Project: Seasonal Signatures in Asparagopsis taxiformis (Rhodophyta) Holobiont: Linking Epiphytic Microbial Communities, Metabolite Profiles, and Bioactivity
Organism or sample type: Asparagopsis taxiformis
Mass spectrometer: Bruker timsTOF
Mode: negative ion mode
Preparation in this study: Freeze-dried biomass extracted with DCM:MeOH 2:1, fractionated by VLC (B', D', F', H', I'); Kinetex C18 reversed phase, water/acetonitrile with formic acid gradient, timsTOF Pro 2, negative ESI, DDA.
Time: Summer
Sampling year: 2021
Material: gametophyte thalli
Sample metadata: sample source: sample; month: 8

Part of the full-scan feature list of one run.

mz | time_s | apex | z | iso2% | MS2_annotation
509.3610 | 652 | 3.9e5 | 1 | 42 |
473.3843 | 652 | 3.8e5 | 1 | 12 |
773.5321 | 652 | 6.5e4 | 1 | 14 | PG 36:2, C42H79O10P [M-H]-
239.0775 | 652 | 4.7e4 | 1 | - |
551.3617 | 652 | 2.6e4 | - | - |
589.3364 | 652 | 2.6e4 | 1 | 16 |
443.2415 | 652 | 2.4e4 | 1 | 47 |
365.1636 | 652 | 2.2e4 | 1 | - |
594.3752 | 652 | 1.8e4 | - | - |
654.4599 | 652 | 1.8e4 | - | - |
821.6447 | 652 | 1.2e4 | - | - |
611.3285 | 652 | 1.0e4 | - | - |
417.3398 | 652 | 8.3e3 | 1 | - |
537.3933 | 652 | 8.2e3 | 1 | 44 |
823.6438 | 652 | 8.1e3 | 1 | - |
444.8522 | 652 | 7.6e3 | 2 | - |
501.4156 | 652 | 5.6e3 | 1 | - |
585.3586 | 652 | 5.5e3 | 1 | - |
730.6267 | 652 | 5.0e3 | 1 | - |
707.5785 | 652 | 4.8e3 | 1 | - |
654.3011 | 654 | 5.8e4 | 1 | - |
587.3384 | 654 | 5.1e4 | - | - |
484.3049 | 654 | 3.6e4 | 1 | - |
462.3579 | 654 | 9.0e3 | - | - |
881.5400 | 656 | 3.6e4 | 1 | 18 |
802.5216 | 656 | 2.6e4 | 1 | 16 |
867.5241 | 656 | 2.4e4 | 1 | - |
857.4956 | 656 | 2.1e4 | 1 | 44 |
710.2628 | 656 | 6.5e3 | - | - |
328.2853 | 656 | 5.4e3 | - | - |
648.3105 | 658 | 1.5e4 | 1 | - |
662.3258 | 658 | 1.3e4 | 1 | - |
715.6080 | 658 | 1.2e4 | - | - |
668.3164 | 658 | 1.1e4 | 1 | - |
552.4622 | 658 | 1.0e4 | - | - |
485.2704 | 658 | 7.2e3 | - | - |
915.5964 | 660 | 5.1e4 | 1 | 21 |
951.5725 | 660 | 1.8e4 | 1 | - |
457.8603 | 660 | 1.5e4 | 2 | - |
755.4932 | 660 | 1.1e4 | 1 | - |
961.6019 | 660 | 8.8e3 | - | - |
731.4371 | 660 | 7.7e3 | 1 | 51 |
685.5069 | 660 | 7.4e3 | 1 | - |
741.4778 | 660 | 6.7e3 | - | - |
241.0738 | 662 | 9.4e3 | 1 | - |
875.5892 | 662 | 7.8e3 | 1 | - |
1018.4645 | 662 | 6.8e3 | 1 | - |
307.1950 | 662 | 6.4e3 | - | - |
172.8428 | 662 | 5.2e3 | - | - |
126.9048 | 663 | 3.2e5 | - | - |
311.2952 | 663 | 8.7e4 | - | - |
380.7136 | 663 | 1.1e4 | - | - |
735.5203 | 663 | 7.0e3 | 1 | 28 |
442.8547 | 663 | 6.8e3 | 2 | - |
561.4377 | 663 | 6.1e3 | - | - |
187.8766 | 665 | 5.5e3 | - | - |
761.5318 | 665 | 5.0e3 | 1 | - |
687.5771 | 666 | 6.1e5 | 1 | 19 |
781.5090 | 666 | 2.1e4 | 1 | 16 |
767.4929 | 666 | 1.4e4 | 1 | - |
337.3109 | 666 | 1.3e4 | - | - |
757.4646 | 666 | 1.2e4 | 1 | 48 |
331.2843 | 666 | 1.1e4 | - | - |
161.1002 | 666 | 9.7e3 | - | - |
100.9335 | 666 | 8.5e3 | - | - |
575.4310 | 668 | 3.1e4 | 1 | 10 |
116.9284 | 668 | 1.5e4 | - | - |
353.3421 | 670 | 4.6e4 | 1 | 3 |
434.3081 | 670 | 3.2e4 | 1 | - |
623.4507 | 670 | 6.2e3 | 1 | - |
592.4340 | 670 | 4.8e3 | 1 | 48 |
673.5065 | 671 | 1.1e4 | 1 | 15 |
500.8789 | 671 | 6.5e3 | 2 | - |
130.9440 | 671 | 6.4e3 | - | - |
436.8550 | 674 | 1.1e4 | 2 | - |
282.2800 | 676 | 5.9e4 | 1 | - |
676.2781 | 676 | 3.6e4 | 1 | 35 |
672.2720 | 676 | 1.3e4 | 1 | - |
460.3425 | 676 | 9.7e3 | 1 | - |
476.2749 | 676 | 6.7e3 | 1 | - |
686.3073 | 677 | 3.1e5 | 1 | 5 |
700.3231 | 677 | 1.6e5 | 1 | 6 |
516.2872 | 677 | 1.3e4 | 1 | - |
640.3010 | 677 | 1.0e4 | 1 | - |
496.2812 | 677 | 5.9e3 | - | - |
628.4707 | 679 | 5.1e3 | 1 | 43 |
997.6074 | 688 | 1.4e4 | 1 | 18 |
973.5636 | 688 | 7.7e3 | 1 | 49 |
983.5928 | 688 | 7.5e3 | 1 | - |
643.4572 | 689 | 5.2e3 | 1 | - |
376.8556 | 692 | 5.8e3 | 1 | - |
123.9689 | 700 | 5.8e3 | - | - |
411.2562 | 700 | 4.6e3 | 1 | 57 |
122.9694 | 701 | 9.9e4 | - | - |
100.9676 | 701 | 8.0e3 | - | - |
382.8424 | 703 | 1.4e4 | 1 | 103 |
242.9032 | 703 | 7.0e3 | - | - |
305.0314 | 703 | 5.6e3 | - | - |
324.8720 | 703 | 4.4e3 | - | - |
318.8847 | 704 | 2.4e4 | 1 | 79 |
